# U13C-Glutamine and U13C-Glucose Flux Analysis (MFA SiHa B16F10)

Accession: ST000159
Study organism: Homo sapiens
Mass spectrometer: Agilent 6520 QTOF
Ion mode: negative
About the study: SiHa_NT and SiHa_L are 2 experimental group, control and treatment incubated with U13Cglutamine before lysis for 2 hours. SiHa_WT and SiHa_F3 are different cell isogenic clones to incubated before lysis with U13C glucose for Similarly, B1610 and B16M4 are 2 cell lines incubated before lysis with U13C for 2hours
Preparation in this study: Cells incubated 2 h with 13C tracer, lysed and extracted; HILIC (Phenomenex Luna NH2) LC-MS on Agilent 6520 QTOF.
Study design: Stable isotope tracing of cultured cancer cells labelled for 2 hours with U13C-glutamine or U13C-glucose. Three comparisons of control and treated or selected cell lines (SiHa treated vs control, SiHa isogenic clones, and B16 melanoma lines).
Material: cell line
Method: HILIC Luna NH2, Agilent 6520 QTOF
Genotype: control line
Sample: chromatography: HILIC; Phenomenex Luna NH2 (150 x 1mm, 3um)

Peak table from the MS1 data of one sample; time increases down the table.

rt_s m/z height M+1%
1448 392.848 1.0e3 -
1449 339.896 3.2e3 -
1449 176.927 2.9e3 -
1449 176.894 2.3e3 -
1449 432.832 1.8e3 -
1449 759.769 1.5e3 -
1450 314.881 2.3e3 -
1450 379.908 1.7e3 -
1450 521.846 1.4e3 -
1450 726.787 1.1e3 -
1450 562.830 1.0e3 -
1451 312.987 1.3e3 -
1452 150.940 1.2e3 -
1453 141.016 1.3e3 -
1453 320.886 1.3e3 -
1453 762.765 1.3e3 -
1453 330.897 1.1e3 -
1454 516.848 1.4e3 -
1455 683.794 1.5e3 -
1456 177.037 1.2e3 -
1456 295.888 1.1e3 -
1457 637.786 2.1e3 -
1458 285.047 1.7e3 -
1458 433.293 1.2e3 -
1460 350.912 1.2e3 -
1461 150.937 1.3e3 -
1461 265.002 1.1e3 -
1462 276.881 2.0e3 -
1462 613.785 1.4e3 -
1462 417.867 1.1e3 -
1463 176.979 1.5e3 -
1464 260.919 2.6e3 -
1465 275.879 1.5e3 -
1465 195.030 1.4e3 -
1465 491.801 1.2e3 -
1465 208.073 1.1e3 -
1466 330.847 1.3e3 -
1466 742.757 1.2e3 -
1467 195.911 2.5e3 -
1467 681.792 1.8e3 -
1467 319.888 1.7e3 -
1467 684.788 1.2e3 -
1467 786.757 1.1e3 58
1467 623.821 1.1e3 -
1468 177.039 1.5e3 -
1470 698.758 1.0e3 -
1471 276.928 1.5e3 -
1471 350.910 1.2e3 -
1471 611.790 1.0e3 -
1472 318.151 1.1e3 -
1473 314.884 2.2e3 -
1473 379.908 1.8e3 -
1473 356.994 1.6e3 -
1473 613.789 1.3e3 -
1473 152.930 1.1e3 -
1473 376.853 1.0e3 -
1474 196.907 3.5e3 -
1474 332.880 1.8e3 -
1474 699.792 1.5e3 -
1474 295.891 1.1e3 -
1475 621.824 1.5e3 -
1476 196.993 1.1e3 -
1477 432.836 1.5e3 -
1477 597.815 1.3e3 -
1478 374.852 1.7e3 -
1478 340.896 1.5e3 -
1479 595.795 1.9e3 -
1479 195.032 1.5e3 -
1479 276.924 1.4e3 -
1480 212.913 1.0e3 -
1481 195.910 2.7e3 -
1481 254.956 1.9e3 -
1481 233.046 1.9e3 -
1482 312.987 1.6e3 -
1482 559.809 1.4e3 -
1482 561.818 1.2e3 -
1483 254.906 3.3e3 -
1483 176.925 2.8e3 -
1484 285.096 1.0e3 -
1485 195.906 2.1e3 -
1485 362.894 1.2e3 -
1486 516.813 1.6e3 -
1488 597.815 1.3e3 -
1488 733.768 1.1e3 -
1489 475.036 1.0e3 -
1490 374.851 1.8e3 -
1490 141.016 1.0e3 -
1492 273.882 1.4e3 -
1492 417.871 1.2e3 -
1492 864.739 1.1e3 -
1492 192.069 1.1e3 -
1492 348.860 1.0e3 -
1493 350.907 1.2e3 -
1495 459.830 1.5e3 -
1495 176.980 1.5e3 -
1495 672.753 1.3e3 -
1495 674.788 1.0e3 -
1497 392.852 1.5e3 -
1497 264.007 1.4e3 -
1497 340.892 1.2e3 -
1497 373.866 1.2e3 -
1497 438.883 1.1e3 -
1498 374.855 1.8e3 -
1498 208.934 1.3e3 -
1498 452.822 1.2e3 -
1498 330.848 1.0e3 -
1499 314.883 2.1e3 -
1499 198.954 1.0e3 -
1500 275.882 2.1e3 -
1500 276.930 1.3e3 -
1500 726.786 1.0e3 54
1501 340.895 1.3e3 -
1501 296.880 1.0e3 -
1502 538.803 1.3e3 -
1502 674.798 1.2e3 -
1503 561.812 1.2e3 -
1504 596.813 3.0e3 -
1504 639.783 2.4e3 -
1504 314.881 2.3e3 -
1504 312.984 1.7e3 -
1504 193.054 1.3e3 -
1506 295.888 1.5e3 -
1506 356.994 1.3e3 -
1506 701.794 1.1e3 -
1507 270.932 1.1e3 -
1508 317.891 1.6e3 -
1508 176.977 1.5e3 -
1508 350.911 1.1e3 -
1508 286.914 1.0e3 -
1509 270.881 2.7e3 -
1509 195.909 2.5e3 -
1509 655.793 2.3e3 -
1509 330.901 1.4e3 -
1510 276.926 1.2e3 -
1511 700.796 1.9e3 -
1511 134.972 1.7e3 -
1511 581.814 1.6e3 -
1511 538.806 1.1e3 -
1512 452.819 1.1e3 -
1512 348.857 1.1e3 -
1512 212.915 1.0e3 -
1513 233.046 1.8e3 -
1513 492.800 1.5e3 -
1514 150.935 1.2e3 -
1514 309.085 1.0e3 -
1516 314.877 2.5e3 -
1517 716.760 1.5e3 58
1518 195.030 1.4e3 -
1518 597.811 1.4e3 -
1520 312.984 1.8e3 -
1520 593.778 1.3e3 -
1520 175.957 1.1e3 -
1521 273.882 1.4e3 -
1522 168.963 1.7e3 -
1523 195.034 1.3e3 -
1523 551.806 1.3e3 -
1523 270.931 1.1e3 -
1523 674.783 1.1e3 -
1524 514.946 1.1e3 -
1526 640.782 1.9e3 -
1526 330.849 1.0e3 -
1527 176.974 1.4e3 -
1527 350.910 1.2e3 -
1527 193.051 1.1e3 -
1527 120.037 1.1e3 -
1528 320.886 1.4e3 -
1530 358.880 2.6e3 -
1530 196.991 1.3e3 -
1531 196.905 3.4e3 -
1531 392.852 1.3e3 -
1531 177.036 1.3e3 -
1531 175.954 1.2e3 -
1531 235.922 1.1e3 -
1532 176.924 3.1e3 -
1532 253.021 2.0e3 -
1532 275.881 2.0e3 -
1532 177.041 1.1e3 -
1533 195.935 1.5e3 -
1533 561.807 1.0e3 -
1534 595.793 2.4e3 -
1535 186.973 3.6e3 -
1535 374.852 1.9e3 -
1535 550.768 1.7e3 -
1535 273.883 1.3e3 -
1536 442.873 1.9e3 -
1536 400.861 1.7e3 -
1536 597.814 1.5e3 -
1537 554.816 2.2e3 -
1538 176.927 3.2e3 -
1538 275.104 1.2e3 -
1538 150.939 1.0e3 -
1539 683.789 1.4e3 -
1539 733.768 1.2e3 -
1540 276.925 1.3e3 -
1543 176.894 2.3e3 21
1543 233.041 1.6e3 -
1543 838.744 1.3e3 -
1546 312.987 1.6e3 -
1546 630.793 1.5e3 -
1546 348.860 1.1e3 -
1547 442.869 2.4e3 -
1547 195.936 1.4e3 -
1547 134.974 1.3e3 -
1548 295.890 1.3e3 -
1548 674.789 1.0e3 -
1549 581.812 1.4e3 -
1549 286.913 1.3e3 -
1550 806.987 3.3e3 -
1550 1041.040 2.1e3 -
1550 1030.014 1.2e3 -
1551 210.916 2.8e3 -
1552 195.909 2.0e3 -
1552 264.009 1.5e3 -
1552 208.071 1.3e3 -
1554 176.976 1.5e3 -
1554 726.784 1.1e3 -
1554 350.908 1.0e3 -
1555 216.918 1.1e3 -
1556 192.906 2.5e3 -
1556 332.883 1.9e3 -
1556 630.789 1.6e3 -
1556 598.819 1.0e3 -
1556 265.003 1.0e3 -
1558 698.755 1.3e3 -
1558 286.910 1.3e3 -
1558 141.017 1.1e3 -
1559 276.882 1.9e3 -
1559 177.040 1.3e3 -
1560 253.020 2.0e3 -
1560 168.963 1.4e3 -
1561 459.830 1.3e3 -
1562 208.070 1.1e3 -
1562 673.757 1.0e3 -
1562 654.757 1.0e3 -
1563 195.911 2.3e3 -
1563 254.956 1.9e3 -
1563 233.043 1.6e3 -
1563 621.823 1.2e3 -
1563 417.866 1.1e3 -
1563 736.767 1.1e3 68
1565 612.785 3.0e3 -
1565 330.849 1.2e3 -
1566 254.906 3.5e3 -
1566 208.935 1.4e3 -
1566 392.851 1.3e3 -
1567 658.791 2.2e3 -
1567 195.033 1.5e3 -
1567 295.893 1.1e3 -
1568 374.850 1.6e3 -
1569 176.923 2.8e3 -
1569 537.806 2.1e3 -
1570 392.846 1.2e3 -
1571 477.840 3.5e3 -
1571 317.892 1.6e3 -
1571 350.912 1.0e3 -
1572 273.884 1.7e3 -
1572 176.979 1.5e3 -
1572 708.775 1.2e3 -
1572 255.232 1.0e3 -
1574 399.863 3.3e3 -
1574 491.802 2.0e3 -
1575 839.743 1.1e3 65
1576 150.938 1.1e3 -
1577 733.769 1.1e3 -
1578 195.906 2.1e3 -
1578 551.815 2.1e3 -
1578 195.935 1.4e3 -
1578 177.038 1.3e3 -
1579 596.811 2.9e3 -
1579 276.879 2.4e3 -
1579 195.030 2.1e3 -
1579 550.769 2.1e3 -
1579 735.769 1.3e3 -
1579 684.789 1.1e3 -
1580 478.837 2.0e3 -
1580 350.863 1.9e3 -
1580 320.883 1.1e3 -
1581 553.818 2.8e3 -
1582 176.923 2.8e3 -
1582 595.792 2.4e3 -
1582 593.779 1.4e3 -
1582 538.807 1.2e3 -
1583 630.793 1.9e3 -
1583 640.780 1.8e3 -
1583 308.082 1.3e3 -
1583 654.748 1.1e3 -
1583 561.808 1.0e3 -
1584 195.911 2.4e3 -
1584 350.908 1.1e3 -
1584 216.915 1.0e3 -
1585 761.766 1.5e3 -
1585 150.935 1.3e3 -
1585 654.758 1.3e3 -
1586 350.859 1.8e3 -
1586 319.890 1.4e3 -
1587 208.071 1.2e3 -
1588 674.786 1.3e3 -
1588 698.758 1.1e3 -
1590 259.921 3.5e3 -
1591 314.881 2.4e3 -
1591 254.958 1.8e3 -
1591 613.785 1.7e3 -
1591 264.007 1.5e3 -
1591 176.976 1.3e3 -
1591 699.794 1.2e3 -
1591 701.797 1.1e3 -
1592 734.769 2.3e3 -
1592 516.808 1.9e3 -
1592 374.855 1.6e3 -
1592 392.852 1.4e3 -
1593 597.815 1.4e3 -
1593 812.747 1.1e3 -
1593 198.957 1.0e3 -
1594 672.753 1.6e3 -
1594 628.746 1.0e3 -
1595 560.806 2.6e3 -
1595 210.920 2.1e3 -
1595 195.032 1.5e3 -
1595 614.784 1.4e3 -
1595 340.894 1.3e3 -
1596 690.763 1.2e3 -
1596 691.973 1.1e3 -
1597 332.884 1.8e3 -
1597 434.971 1.5e3 -
1597 273.886 1.4e3 -
1598 514.945 1.1e3 -
1598 270.931 1.0e3 -
1599 436.969 2.1e3 -
1601 260.920 2.3e3 -
1602 392.850 1.2e3 -
1603 350.911 1.1e3 -
1604 176.979 1.5e3 -
1605 138.936 2.9e3 -
1606 551.811 1.5e3 -
1607 314.882 2.2e3 -
1607 356.994 1.8e3 -
1607 195.031 1.6e3 -
1607 433.287 1.4e3 -
1607 452.818 1.0e3 -
1608 253.022 2.2e3 -
1609 413.825 3.2e3 -
1609 596.803 1.9e3 -
1609 593.783 1.2e3 -
1609 235.923 1.1e3 -
1610 270.883 2.1e3 -
1610 492.801 1.9e3 -
1610 265.005 1.2e3 -
1610 192.067 1.1e3 -
1610 270.934 1.0e3 -
1611 432.832 2.5e3 27
1611 195.908 2.2e3 -
1612 475.295 1.7e3 -
1612 508.811 1.0e3 -
1612 373.864 1.0e3 -
1612 273.881 1.0e3 -
1613 137.936 3.4e3 -
1613 175.956 1.3e3 -
1614 374.856 1.3e3 -
1614 423.276 1.2e3 -
1615 186.974 2.8e3 -
1615 276.880 1.8e3 -
1615 295.889 1.5e3 -
1616 235.110 1.2e3 -
1617 233.045 1.9e3 -
1617 361.187 1.3e3 -
1617 254.950 1.2e3 -
1617 592.326 1.0e3 -
1618 253.019 3.0e3 -
1618 193.054 1.2e3 -
1618 1030.011 1.1e3 -
1618 691.977 1.1e3 -
1619 404.228 1.2e3 -
1619 623.355 1.1e3 -
1620 330.997 1.9e3 -
1620 268.157 1.8e3 -
1620 345.015 1.5e3 -
1620 393.157 1.3e3 -
1620 621.357 1.1e3 -
1621 592.329 1.3e3 -
1622 157.121 1.4e3 -
1622 609.352 1.3e3 -
1622 418.242 1.2e3 -
1623 402.192 1.2e3 -
1623 626.343 1.2e3 -
1623 477.293 1.1e3 -
1623 318.891 1.1e3 -
1623 176.979 1.0e3 -
1623 737.366 1.0e3 -
1624 150.935 1.3e3 -
1624 639.350 1.2e3 -
1624 637.360 1.2e3 -
1624 635.361 1.1e3 -
1624 608.356 1.0e3 -
1625 361.191 1.5e3 -
1625 685.371 1.3e3 63
1625 669.371 1.2e3 -
1625 657.357 1.1e3 -
1625 621.350 1.0e3 -
1625 350.106 1.0e3 -
1626 293.175 2.1e3 -
